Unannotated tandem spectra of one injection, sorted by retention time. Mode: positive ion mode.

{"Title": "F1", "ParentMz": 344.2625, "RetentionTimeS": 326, "peakList": {"141.007": 12,"163.083": 19,"236.144": 8,"240.262": 8,"253.140": 8,"255.216": 22,"256.015": 10,"256.982": 8,"283.268": 33,"284.265": 19,"298.251": 17,"300.016": 8,"300.287": 9,"301.109": 13,"305.936": 9,"311.020": 15,"312.201": 8,"322.915": 11,"325.222": 14,"342.303": 11,"342.344": 50,"344.262": 100}}

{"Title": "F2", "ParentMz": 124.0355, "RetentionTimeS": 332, "peakList": {"80.050": 100,"83.062": 43,"100.961": 60,"112.035": 60,"124.035": 43}}

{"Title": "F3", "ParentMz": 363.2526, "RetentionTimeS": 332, "peakList": {"88.042": 11,"152.058": 6,"182.113": 6,"190.962": 8,"199.141": 9,"216.022": 8,"231.172": 10,"241.971": 10,"243.093": 8,"282.840": 8,"287.966": 14,"298.854": 10,"301.151": 6,"305.210": 7,"305.305": 10,"309.217": 6,"333.997": 6,"337.924": 10,"341.238": 7,"347.312": 8,"361.231": 11,"363.254": 100}}

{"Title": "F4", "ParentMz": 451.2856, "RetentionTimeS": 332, "peakList": {"113.002": 32,"169.028": 23,"183.174": 13,"187.025": 10,"219.962": 14,"237.113": 11,"247.244": 11,"268.108": 18,"295.201": 12,"318.018": 13,"339.291": 100,"340.293": 28,"341.307": 18,"342.237": 12,"353.094": 11,"392.063": 13,"412.791": 23,"433.029": 13,"433.260": 31,"433.478": 12,"440.075": 15,"449.382": 23}}

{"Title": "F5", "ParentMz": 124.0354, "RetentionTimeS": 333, "peakList": {"106.028": 69,"113.027": 58,"115.967": 100}}

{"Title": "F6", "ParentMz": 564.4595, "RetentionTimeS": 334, "peakList": {"123.082": 6,"133.104": 6,"189.114": 4,"213.002": 6,"220.005": 5,"235.915": 5,"256.231": 5,"269.216": 5,"270.279": 26,"280.120": 4,"293.181": 4,"307.929": 4,"321.210": 10,"332.004": 7,"367.121": 4,"382.260": 6,"407.090": 6,"516.725": 4,"527.753": 5,"541.571": 5,"561.333": 9,"564.461": 100}}

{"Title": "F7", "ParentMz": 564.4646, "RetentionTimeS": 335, "peakList": {"125.004": 7,"133.098": 5,"175.114": 7,"182.998": 8,"265.098": 7,"270.278": 20,"279.127": 6,"321.209": 17,"322.211": 10,"369.200": 10,"397.247": 7,"424.981": 5,"443.747": 7,"450.997": 5,"460.552": 5,"469.828": 7,"484.953": 6,"485.293": 6,"539.015": 6,"561.350": 12,"562.438": 7,"564.462": 100}}

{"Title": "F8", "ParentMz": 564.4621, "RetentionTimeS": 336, "peakList": {"133.068": 13,"140.067": 6,"163.015": 8,"191.100": 5,"220.017": 8,"221.118": 10,"270.279": 14,"311.188": 5,"321.208": 9,"360.192": 5,"415.747": 7,"421.254": 5,"476.131": 7,"482.872": 5,"491.071": 7,"532.163": 6,"538.038": 7,"546.460": 11,"551.418": 5,"561.328": 15,"562.112": 5,"564.463": 100}}

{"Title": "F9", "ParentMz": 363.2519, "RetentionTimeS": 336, "peakList": {"80.947": 9,"112.990": 10,"133.033": 12,"133.067": 8,"170.895": 15,"180.961": 10,"183.015": 12,"189.133": 7,"221.050": 8,"261.003": 10,"262.909": 12,"280.976": 8,"301.210": 13,"320.120": 10,"320.984": 10,"329.153": 8,"335.160": 10,"344.238": 9,"345.024": 11,"361.179": 27,"361.245": 19,"363.250": 100}}

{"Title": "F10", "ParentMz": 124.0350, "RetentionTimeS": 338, "peakList": {"88.023": 25,"113.962": 100}}

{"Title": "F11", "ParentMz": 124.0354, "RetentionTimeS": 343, "peakList": {"81.016": 100}}

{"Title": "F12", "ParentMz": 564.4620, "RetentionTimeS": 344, "peakList": {"128.044": 2,"193.123": 2,"203.111": 1,"209.083": 3,"221.114": 2,"266.148": 1,"270.283": 18,"271.284": 4,"279.138": 1,"311.259": 1,"321.206": 5,"382.270": 2,"411.390": 1,"414.414": 1,"510.510": 1,"518.279": 2,"523.357": 1,"543.420": 1,"546.451": 3,"551.882": 2,"558.285": 1,"564.463": 100}}

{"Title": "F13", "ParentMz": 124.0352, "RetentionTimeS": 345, "peakList": {"79.019": 100,"90.950": 50,"95.010": 82}}

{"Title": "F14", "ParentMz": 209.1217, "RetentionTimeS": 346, "peakList": {"86.980": 7,"102.970": 6,"109.098": 7,"119.053": 6,"119.087": 5,"123.086": 5,"125.091": 6,"125.989": 14,"126.097": 5,"127.986": 6,"130.984": 7,"131.008": 8,"133.105": 9,"143.998": 10,"146.112": 5,"147.125": 6,"149.016": 21,"181.103": 8,"196.116": 7,"203.191": 8,"206.038": 6,"209.121": 100}}

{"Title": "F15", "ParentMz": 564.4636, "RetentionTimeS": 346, "peakList": {"128.049": 1,"133.101": 1,"137.098": 1,"142.085": 1,"165.051": 2,"184.049": 1,"193.121": 2,"209.086": 2,"270.280": 16,"271.286": 2,"321.207": 8,"322.218": 2,"325.135": 2,"342.989": 2,"343.190": 2,"352.885": 1,"382.127": 1,"520.972": 1,"546.467": 2,"547.603": 1,"561.020": 2,"564.462": 100}}

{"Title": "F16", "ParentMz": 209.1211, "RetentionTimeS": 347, "peakList": {"79.052": 8,"84.959": 24,"91.048": 8,"100.987": 7,"102.963": 13,"108.085": 12,"125.989": 33,"126.012": 10,"149.028": 8,"162.008": 16,"165.012": 8,"166.092": 7,"167.020": 17,"181.109": 8,"182.113": 9,"185.036": 7,"190.033": 9,"190.052": 9,"192.098": 8,"193.058": 11,"195.074": 10,"209.122": 100}}

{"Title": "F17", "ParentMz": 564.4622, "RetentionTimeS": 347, "peakList": {"133.048": 2,"136.055": 2,"147.115": 2,"175.112": 7,"256.980": 2,"270.280": 20,"277.002": 3,"310.124": 2,"321.209": 6,"321.249": 3,"322.218": 4,"377.205": 2,"382.263": 2,"401.262": 3,"454.972": 2,"501.689": 2,"516.763": 2,"517.212": 3,"521.084": 2,"543.044": 3,"546.460": 4,"564.464": 100}}

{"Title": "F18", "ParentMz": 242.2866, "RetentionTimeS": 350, "peakList": {"91.038": 7,"185.086": 8,"205.989": 5,"221.964": 7,"223.101": 4,"240.080": 7,"242.289": 100}}

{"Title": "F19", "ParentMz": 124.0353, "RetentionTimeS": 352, "peakList": {"100.033": 100,"124.037": 71}}

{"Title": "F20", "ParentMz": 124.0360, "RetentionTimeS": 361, "peakList": {"80.049": 100}}

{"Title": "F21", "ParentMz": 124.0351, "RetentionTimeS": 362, "peakList": {"80.047": 100,"116.973": 48}}

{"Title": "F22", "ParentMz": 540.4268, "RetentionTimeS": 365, "peakList": {"102.075": 6,"169.090": 12,"184.080": 9,"212.239": 5,"242.285": 5,"256.968": 5,"270.249": 6,"270.281": 38,"271.286": 11,"313.196": 9,"341.300": 5,"357.021": 6,"397.918": 5,"420.276": 6,"425.163": 6,"427.211": 5,"478.329": 6,"493.739": 6,"507.488": 9,"508.339": 5,"538.153": 6,"540.426": 100}}

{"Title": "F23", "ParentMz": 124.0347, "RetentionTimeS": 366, "peakList": {"84.959": 79,"113.023": 100}}

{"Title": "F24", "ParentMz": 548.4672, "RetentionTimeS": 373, "peakList": {"116.003": 2,"187.114": 3,"203.145": 5,"219.174": 23,"220.177": 3,"258.979": 3,"260.174": 3,"270.159": 3,"270.282": 34,"271.287": 8,"281.218": 3,"288.287": 5,"306.212": 3,"340.229": 2,"410.763": 3,"412.861": 3,"445.247": 2,"478.334": 3,"506.292": 3,"510.695": 3,"546.883": 3,"548.468": 100}}

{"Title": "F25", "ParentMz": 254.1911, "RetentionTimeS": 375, "peakList": {"125.986": 6,"153.130": 6,"162.131": 20,"172.184": 5,"177.084": 9,"177.149": 11,"180.079": 8,"182.095": 6,"197.119": 4,"208.124": 9,"210.127": 6,"217.158": 5,"219.209": 12,"226.155": 13,"238.163": 8,"238.231": 7,"254.193": 100}}

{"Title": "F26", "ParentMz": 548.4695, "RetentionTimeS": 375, "peakList": {"111.047": 4,"176.783": 4,"199.827": 3,"203.140": 3,"219.108": 3,"219.175": 34,"220.182": 6,"257.171": 3,"269.239": 3,"270.283": 44,"271.284": 6,"288.302": 3,"386.042": 3,"400.800": 3,"423.315": 3,"423.737": 3,"445.791": 3,"490.463": 3,"501.764": 3,"530.821": 3,"542.651": 3,"548.466": 100}}

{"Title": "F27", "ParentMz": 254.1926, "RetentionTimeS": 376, "peakList": {"85.067": 8,"109.103": 8,"123.116": 5,"128.956": 6,"139.115": 8,"157.121": 9,"162.124": 6,"163.007": 6,"163.129": 6,"165.006": 5,"166.108": 5,"176.143": 8,"177.147": 5,"187.983": 5,"192.922": 5,"223.131": 5,"224.153": 7,"228.996": 7,"231.019": 7,"237.218": 5,"238.237": 10,"254.192": 100}}

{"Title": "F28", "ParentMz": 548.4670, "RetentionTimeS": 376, "peakList": {"188.052": 3,"203.139": 6,"219.175": 26,"220.182": 6,"267.168": 5,"270.282": 37,"270.335": 3,"271.281": 8,"359.220": 3,"364.201": 3,"373.275": 4,"399.784": 3,"418.766": 3,"435.269": 3,"478.334": 6,"483.816": 3,"486.835": 3,"515.954": 3,"545.342": 3,"546.456": 3,"546.929": 3,"548.466": 100}}

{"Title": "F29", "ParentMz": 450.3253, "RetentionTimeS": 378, "peakList": {"83.055": 3,"120.013": 4,"121.009": 2,"122.009": 2,"127.085": 4,"130.051": 3,"138.022": 39,"139.018": 4,"154.947": 3,"163.019": 2,"185.077": 2,"198.047": 13,"240.105": 3,"336.950": 3,"338.954": 2,"391.989": 3,"399.767": 2,"403.759": 9,"414.058": 2,"439.497": 2,"447.304": 2,"450.327": 100}}

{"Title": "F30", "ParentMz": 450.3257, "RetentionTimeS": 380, "peakList": {"109.099": 6,"138.023": 100,"138.065": 4,"139.024": 5,"140.017": 4,"198.047": 8,"273.268": 5,"314.196": 4,"315.264": 5,"329.205": 5,"339.229": 4,"341.306": 6,"346.124": 5,"361.210": 7,"375.928": 4,"395.766": 5,"399.774": 5,"429.789": 6,"444.818": 5,"447.977": 4,"448.222": 4,"450.327": 81}}

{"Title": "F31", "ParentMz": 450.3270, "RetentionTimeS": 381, "peakList": {"112.989": 6,"137.993": 11,"138.023": 90,"139.025": 9,"140.019": 9,"154.021": 6,"180.031": 6,"198.046": 15,"269.102": 6,"303.192": 5,"316.255": 6,"340.239": 6,"341.312": 6,"367.200": 8,"395.770": 8,"404.271": 8,"412.272": 6,"431.143": 6,"432.079": 8,"432.680": 9,"448.298": 6,"450.329": 100}}

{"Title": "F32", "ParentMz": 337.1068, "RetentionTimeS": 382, "peakList": {"121.102": 7,"149.113": 13,"158.928": 8,"195.171": 10,"207.960": 15,"209.114": 7,"260.975": 9,"266.892": 13,"307.346": 15,"312.111": 8,"313.205": 11,"316.880": 15,"320.291": 8,"327.885": 7,"335.137": 9,"337.105": 100}}

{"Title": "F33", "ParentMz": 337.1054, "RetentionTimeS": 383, "peakList": {"149.017": 6,"188.907": 9,"207.099": 6,"232.888": 6,"252.137": 7,"290.937": 4,"305.852": 4,"311.184": 10,"312.191": 8,"313.217": 9,"330.226": 7,"331.214": 7,"332.170": 8,"335.255": 10,"337.104": 100}}

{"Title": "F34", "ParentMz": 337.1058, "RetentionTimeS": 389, "peakList": {"111.111": 9,"151.095": 6,"246.983": 4,"250.113": 6,"257.221": 6,"272.880": 6,"281.108": 4,"284.023": 7,"294.311": 5,"313.204": 4,"317.107": 5,"321.246": 11,"321.926": 5,"323.846": 3,"335.216": 5,"335.239": 6,"337.107": 100}}

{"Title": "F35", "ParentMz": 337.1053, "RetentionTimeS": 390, "peakList": {"95.087": 5,"116.974": 7,"179.041": 7,"211.116": 17,"214.224": 10,"249.097": 7,"250.092": 7,"309.162": 12,"311.967": 12,"335.216": 6,"335.257": 6,"337.104": 100}}

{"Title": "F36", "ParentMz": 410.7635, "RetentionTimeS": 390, "peakList": {"86.093": 15,"111.984": 14,"124.996": 14,"136.935": 16,"183.045": 21,"195.118": 25,"239.241": 17,"313.210": 18,"339.226": 18,"340.239": 19,"343.160": 17,"343.194": 100,"344.195": 43,"361.212": 65,"367.202": 35,"381.769": 42,"382.271": 20,"387.234": 17,"390.752": 15,"399.775": 15,"408.252": 18,"410.763": 87}}

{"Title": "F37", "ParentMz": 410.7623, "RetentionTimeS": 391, "peakList": {"133.086": 19,"155.990": 18,"159.015": 15,"163.017": 33,"195.123": 14,"198.965": 20,"216.192": 14,"240.232": 19,"303.209": 17,"304.192": 21,"314.221": 16,"321.116": 15,"322.228": 16,"331.223": 53,"332.229": 18,"333.211": 14,"339.229": 21,"343.199": 100,"361.208": 45,"362.210": 33,"375.088": 17,"410.759": 81}}

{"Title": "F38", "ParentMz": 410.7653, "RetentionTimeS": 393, "peakList": {"86.100": 31,"141.022": 12,"163.015": 36,"164.022": 15,"182.998": 11,"189.002": 23,"195.123": 38,"200.952": 12,"210.857": 13,"216.980": 13,"225.914": 15,"331.215": 19,"339.285": 15,"343.194": 100,"343.384": 22,"344.198": 20,"358.196": 16,"361.207": 45,"362.205": 21,"381.755": 23,"396.661": 15,"410.767": 68}}

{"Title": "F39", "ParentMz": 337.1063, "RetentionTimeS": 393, "peakList": {"93.071": 12,"118.148": 7,"127.010": 8,"143.072": 4,"144.990": 8,"256.074": 8,"272.090": 14,"294.277": 10,"314.024": 8,"337.106": 100}}

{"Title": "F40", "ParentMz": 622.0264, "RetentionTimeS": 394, "peakList": {"191.960": 10,"250.910": 6,"260.017": 6,"311.976": 4,"339.221": 4,"341.314": 6,"343.187": 4,"391.978": 4,"409.689": 4,"413.981": 5,"414.980": 5,"440.755": 4,"455.982": 6,"467.797": 4,"469.763": 4,"478.001": 5,"540.010": 6,"558.021": 5,"592.823": 4,"619.315": 4,"619.348": 7,"622.025": 100}}

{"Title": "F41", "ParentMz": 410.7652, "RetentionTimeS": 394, "peakList": {"86.096": 11,"136.008": 16,"141.028": 11,"144.975": 13,"157.007": 11,"174.989": 20,"178.817": 13,"184.073": 11,"185.045": 11,"195.072": 13,"239.029": 12,"297.223": 12,"298.179": 10,"331.226": 12,"343.195": 100,"344.204": 45,"361.210": 74,"362.222": 13,"372.758": 19,"381.754": 11,"393.266": 11,"410.764": 48}}

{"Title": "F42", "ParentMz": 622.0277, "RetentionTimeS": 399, "peakList": {"173.030": 6,"212.918": 8,"214.079": 9,"245.938": 5,"262.246": 7,"274.098": 6,"287.949": 7,"329.965": 7,"343.177": 8,"393.981": 10,"427.801": 7,"456.006": 8,"477.960": 6,"478.329": 8,"519.262": 6,"540.004": 6,"558.015": 15,"561.904": 6,"577.919": 5,"589.928": 5,"619.359": 8,"622.031": 100}}

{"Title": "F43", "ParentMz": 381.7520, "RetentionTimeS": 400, "peakList": {"135.001": 7,"150.983": 7,"175.077": 6,"257.121": 6,"283.163": 5,"285.169": 7,"314.219": 6,"329.191": 7,"331.215": 6,"334.168": 8,"339.180": 5,"357.197": 8,"363.310": 19,"379.282": 100}}

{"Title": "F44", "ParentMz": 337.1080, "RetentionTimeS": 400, "peakList": {"122.051": 11,"135.118": 10,"187.877": 9,"201.968": 9,"229.997": 10,"316.232": 11,"327.144": 16,"335.161": 9,"335.224": 9,"337.105": 100}}

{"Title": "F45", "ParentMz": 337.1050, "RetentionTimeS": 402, "peakList": {"149.086": 9,"159.113": 10,"181.154": 11,"201.022": 11,"204.020": 16,"253.080": 8,"263.067": 7,"267.028": 7,"313.211": 11,"333.846": 11,"334.337": 5,"335.168": 10,"337.106": 100}}

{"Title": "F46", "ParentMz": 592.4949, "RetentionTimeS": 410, "peakList": {"96.047": 4,"128.049": 6,"137.102": 3,"181.023": 3,"193.123": 3,"277.206": 3,"297.197": 3,"298.313": 25,"298.987": 3,"299.311": 3,"300.319": 3,"321.133": 3,"321.210": 9,"368.933": 4,"369.203": 5,"382.257": 6,"478.330": 3,"503.742": 3,"554.206": 6,"574.432": 5,"589.867": 4,"592.498": 100}}

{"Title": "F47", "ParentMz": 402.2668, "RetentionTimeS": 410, "peakList": {"157.019": 22,"167.025": 24,"183.031": 20,"191.031": 26,"228.979": 32,"247.179": 36,"255.222": 22,"258.046": 24,"291.273": 31,"303.191": 20,"321.209": 28,"331.214": 68,"339.221": 100,"340.236": 43,"357.239": 27,"358.239": 26,"361.200": 20,"372.203": 23,"372.766": 26,"385.759": 26,"400.312": 29,"400.480": 22}}

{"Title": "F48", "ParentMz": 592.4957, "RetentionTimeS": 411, "peakList": {"156.964": 3,"175.110": 3,"247.136": 3,"263.031": 3,"274.099": 3,"279.197": 3,"295.189": 3,"298.311": 16,"299.316": 3,"309.100": 3,"321.202": 5,"330.811": 5,"411.059": 3,"413.290": 3,"427.303": 3,"460.764": 3,"472.107": 4,"478.320": 5,"479.342": 5,"546.121": 3,"549.536": 3,"592.496": 100}}

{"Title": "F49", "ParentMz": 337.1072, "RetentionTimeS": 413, "peakList": {"95.085": 7,"121.105": 8,"215.026": 5,"233.912": 6,"239.953": 12,"273.870": 7,"275.906": 10,"278.908": 7,"297.186": 6,"301.688": 12,"307.861": 11,"319.276": 4,"333.908": 10,"334.151": 5,"335.221": 8,"337.105": 100}}

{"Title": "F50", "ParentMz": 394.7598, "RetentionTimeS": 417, "peakList": {"86.096": 16,"125.000": 36,"172.940": 12,"175.152": 14,"219.179": 13,"285.176": 32,"286.176": 12,"295.204": 15,"303.183": 66,"304.187": 19,"313.203": 42,"314.212": 14,"331.217": 100,"348.198": 35,"348.682": 15,"357.187": 17,"372.754": 43,"373.258": 16,"381.755": 90,"382.755": 22,"384.269": 13,"390.759": 24}}

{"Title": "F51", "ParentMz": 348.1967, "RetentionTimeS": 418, "peakList": {"121.104": 4,"149.127": 4,"161.135": 4,"163.027": 6,"175.028": 4,"185.132": 6,"193.036": 9,"203.119": 4,"203.142": 10,"211.051": 6,"219.175": 100,"220.177": 8,"245.107": 5,"259.178": 4,"281.147": 8,"318.144": 4,"327.185": 7,"335.120": 7,"335.160": 39,"336.093": 4,"337.127": 6,"348.197": 84}}

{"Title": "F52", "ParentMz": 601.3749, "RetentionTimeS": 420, "peakList": {"163.112": 24,"219.178": 19,"267.123": 62,"268.126": 13,"285.133": 11,"323.189": 100,"324.198": 20,"325.249": 8,"357.874": 8,"415.175": 28,"416.175": 10,"433.156": 10,"433.189": 34,"471.243": 37,"489.243": 30,"490.270": 12,"511.827": 8,"527.305": 43,"528.292": 14,"545.308": 39,"546.307": 8,"583.369": 10}}

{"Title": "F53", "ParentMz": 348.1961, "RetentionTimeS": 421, "peakList": {"89.063": 6,"121.103": 4,"128.058": 4,"133.064": 4,"170.109": 3,"204.152": 7,"219.178": 51,"220.138": 4,"220.178": 11,"251.106": 5,"259.166": 7,"285.118": 4,"303.172": 4,"307.933": 4,"313.129": 4,"317.141": 6,"322.126": 4,"331.162": 4,"335.130": 10,"335.155": 24,"336.156": 4,"348.197": 100}}

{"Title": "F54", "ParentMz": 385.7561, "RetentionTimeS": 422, "peakList": {"81.072": 13,"159.054": 14,"167.068": 11,"286.183": 13,"293.172": 19,"295.183": 11,"303.179": 25,"311.190": 42,"312.197": 26,"313.212": 17,"328.188": 13,"329.201": 32,"331.220": 100,"332.227": 43,"333.226": 13,"339.218": 20,"349.226": 23,"350.236": 11,"357.238": 26,"373.772": 25,"383.278": 38,"385.752": 36}}

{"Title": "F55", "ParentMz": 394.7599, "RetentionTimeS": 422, "peakList": {"86.097": 12,"163.017": 26,"219.173": 15,"268.151": 15,"285.179": 35,"303.185": 75,"304.185": 18,"313.202": 27,"331.134": 11,"331.214": 100,"331.259": 16,"348.054": 12,"348.696": 17,"349.228": 20,"372.747": 36,"373.251": 23,"373.751": 16,"381.755": 48,"382.253": 40,"383.215": 11,"390.757": 23,"391.213": 12}}

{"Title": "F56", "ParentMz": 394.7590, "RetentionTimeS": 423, "peakList": {"86.100": 20,"125.002": 28,"163.019": 12,"184.069": 12,"276.845": 12,"285.892": 18,"303.184": 100,"313.203": 24,"321.196": 17,"326.173": 14,"331.169": 12,"331.218": 97,"332.225": 29,"333.211": 11,"347.181": 16,"349.231": 18,"372.751": 39,"373.252": 15,"373.756": 16,"381.756": 42,"391.230": 26,"392.300": 27}}

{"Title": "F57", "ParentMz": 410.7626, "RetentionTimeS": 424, "peakList": {"86.098": 16,"94.074": 13,"125.000": 76,"163.016": 16,"169.022": 13,"171.115": 14,"209.103": 12,"227.133": 12,"293.144": 12,"304.098": 14,"331.214": 47,"339.214": 23,"343.192": 59,"344.201": 28,"361.209": 100,"381.436": 13,"381.722": 16,"385.750": 16,"393.282": 14,"394.754": 12,"409.132": 14,"410.768": 47}}

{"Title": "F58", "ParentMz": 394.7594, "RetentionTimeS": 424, "peakList": {"125.002": 18,"184.082": 13,"205.023": 11,"211.142": 10,"219.179": 12,"267.170": 18,"285.190": 11,"303.188": 72,"313.206": 25,"321.191": 23,"331.218": 100,"332.224": 12,"335.212": 10,"348.203": 18,"349.228": 17,"372.755": 18,"373.252": 37,"381.754": 45,"382.253": 50,"382.756": 13,"391.202": 20,"394.757": 11}}

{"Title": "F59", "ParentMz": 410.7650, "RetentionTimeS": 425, "peakList": {"124.998": 23,"163.014": 22,"167.005": 11,"171.119": 11,"174.994": 13,"175.116": 10,"177.062": 9,"181.032": 10,"195.057": 10,"281.037": 10,"283.147": 10,"308.295": 10,"311.194": 11,"331.220": 31,"343.195": 100,"361.207": 35,"372.771": 12,"381.756": 11,"385.751": 31,"386.255": 14,"408.332": 11,"410.762": 90}}

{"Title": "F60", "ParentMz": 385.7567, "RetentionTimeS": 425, "peakList": {"125.000": 17,"128.120": 17,"136.120": 13,"163.018": 30,"184.075": 37,"211.179": 12,"216.976": 17,"291.266": 12,"303.184": 42,"311.189": 69,"313.198": 24,"321.205": 19,"329.202": 50,"331.218": 100,"339.220": 14,"349.240": 15,"353.217": 12,"357.231": 13,"373.765": 17,"374.765": 13,"383.282": 30,"385.757": 25}}

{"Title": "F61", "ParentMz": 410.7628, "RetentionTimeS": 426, "peakList": {"109.105": 10,"121.093": 10,"123.977": 11,"131.005": 9,"169.021": 11,"216.926": 9,"216.975": 11,"217.038": 11,"257.109": 9,"267.291": 13,"287.156": 9,"331.218": 14,"339.176": 11,"343.196": 100,"344.146": 11,"344.191": 17,"345.206": 10,"361.208": 63,"385.758": 12,"386.756": 10,"408.764": 13,"410.762": 62}}

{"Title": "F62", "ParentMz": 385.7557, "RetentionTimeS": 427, "peakList": {"131.092": 14,"162.943": 13,"163.016": 34,"184.076": 28,"228.183": 13,"255.163": 14,"285.131": 13,"285.176": 14,"303.187": 47,"304.186": 17,"311.194": 50,"313.134": 13,"313.202": 35,"329.200": 57,"331.218": 100,"332.215": 20,"335.220": 14,"339.223": 35,"340.219": 14,"349.234": 21,"357.233": 29,"385.751": 26}}

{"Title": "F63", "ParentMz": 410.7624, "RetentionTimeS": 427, "peakList": {"86.092": 18,"112.999": 9,"124.998": 12,"163.020": 14,"226.035": 9,"227.022": 11,"283.151": 9,"285.176": 13,"303.187": 15,"311.191": 17,"313.159": 10,"313.197": 10,"316.837": 9,"331.213": 9,"332.206": 13,"339.236": 16,"343.195": 100,"344.202": 9,"361.206": 39,"363.003": 9,"381.750": 19,"410.764": 97}}

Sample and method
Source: Mus musculus
Acquired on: Bruker impact HD (Q-TOF)
Time: embryonic day 17.5
Material: fetal brain
Title: Maternal and fetal metabolites during MIA (mouse) Streptomycin/control E17.5
MassIVE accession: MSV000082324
